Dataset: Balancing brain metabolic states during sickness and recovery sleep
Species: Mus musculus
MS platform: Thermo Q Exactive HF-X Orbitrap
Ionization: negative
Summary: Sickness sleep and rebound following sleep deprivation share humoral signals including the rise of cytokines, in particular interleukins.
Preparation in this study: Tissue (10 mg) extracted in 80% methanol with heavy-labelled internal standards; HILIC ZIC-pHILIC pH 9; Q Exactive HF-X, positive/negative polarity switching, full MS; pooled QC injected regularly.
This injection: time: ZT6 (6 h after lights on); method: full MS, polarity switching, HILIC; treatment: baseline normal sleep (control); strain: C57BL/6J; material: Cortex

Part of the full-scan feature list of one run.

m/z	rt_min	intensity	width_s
75.0087	1.92	1.8e6	3
171.0662	1.92	7.0e5	15
234.9234	1.92	6.2e5	9
140.0716	1.92	4.0e5	12
147.0298	1.92	3.9e5	9
200.9989	1.92	2.7e5	9
377.1421	1.96	5.0e5	16
115.0763	1.98	4.4e6	8
138.0195	1.98	3.6e6	6
143.1076	2.00	3.3e6	4
77.0129	2.00	1.8e6	3
93.0345	2.01	4.2e6	7
172.9577	2.01	4.6e5	19
166.0510	2.05	3.8e5	61
93.0345	2.09	3.7e6	4
138.0195	2.13	3.4e6	7
128.0352	2.13	3.2e6	17
179.0560	2.13	3.1e5	7
129.0920	2.18	2.7e6	34
123.9019	2.18	6.0e5	17
125.9001	2.18	3.9e5	16
108.9961	2.18	3.4e5	34
107.9341	2.18	2.9e5	13
84.0090	2.20	2.1e6	32
73.0295	2.20	2.1e6	11
105.9358	2.20	6.8e5	18
106.0409	2.20	5.2e5	10
74.9967	2.22	1.0e6	4
91.0300	2.27	5.4e5	7
150.0040	2.27	3.3e5	4
87.0451	2.35	3.7e6	16
93.0012	2.35	9.6e5	85
74.9968	2.35	9.5e5	8
143.1076	2.37	3.5e6	30
169.0869	2.37	3.9e5	309
138.0195	2.39	3.4e6	12
93.0345	2.41	4.3e6	10
73.0295	2.41	2.2e6	7
135.9709	2.41	4.4e5	42
83.0250	2.42	1.7e6	10
91.0301	2.42	1.2e6	4
107.0363	2.42	1.0e6	4
132.0566	2.42	9.0e5	6
145.0519	2.42	6.4e5	7
120.0566	2.42	6.4e5	6
129.0192	2.42	5.9e5	13
133.0519	2.42	5.4e5	6
163.0622	2.42	4.4e5	4
130.0409	2.42	4.3e5	3
150.0672	2.42	3.4e5	6
134.0359	2.42	3.0e5	9
147.0674	2.42	2.9e5	7
93.0345	2.48	4.1e6	46
116.9344	2.48	5.6e5	46
157.1233	2.54	4.3e6	6
124.9913	2.54	1.4e6	9
109.0406	2.56	1.4e6	7
115.0036	2.57	9.4e5	6
166.9936	2.59	1.3e6	101
75.0100	2.61	1.6e6	9
75.0142	2.63	1.6e6	6
84.0090	2.63	1.5e6	15
128.0352	2.63	1.4e6	8
133.0519	2.63	1.3e6	4
107.0443	2.63	1.2e6	4
92.0253	2.63	1.2e6	3
75.0108	2.63	5.9e5	8
116.9285	2.65	6.5e5	21
100.0403	2.65	4.1e5	34
106.0322	2.67	6.1e5	4
216.0890	2.67	5.9e5	4
130.9441	2.67	5.8e5	9
115.9206	2.67	5.6e5	6
106.0428	2.67	4.4e5	17
161.0468	2.67	4.2e5	4
94.0298	2.67	3.4e5	8
84.0454	2.67	2.9e5	7
135.9450	2.69	1.8e6	11
229.0387	2.69	3.8e5	9
126.9528	2.71	6.1e5	4
146.9083	2.71	3.8e5	8
90.0097	2.72	1.3e6	4
107.0371	2.74	1.7e6	8
239.1401	2.74	6.2e5	38
279.1635	2.74	3.8e5	28
132.0566	2.78	4.3e6	10
120.0566	2.78	3.8e6	10
131.0362	2.78	3.0e6	10
163.0625	2.78	2.9e6	10
130.0409	2.78	2.7e6	10
121.0518	2.78	2.7e6	10
136.0515	2.78	2.4e6	11
105.0458	2.78	2.4e6	10
147.0676	2.78	2.3e6	12
148.0516	2.78	2.2e6	10
134.0359	2.78	2.2e6	10
111.0563	2.78	2.1e6	6
124.0515	2.78	2.0e6	11
122.0359	2.78	1.9e6	10
118.0410	2.78	1.9e6	10
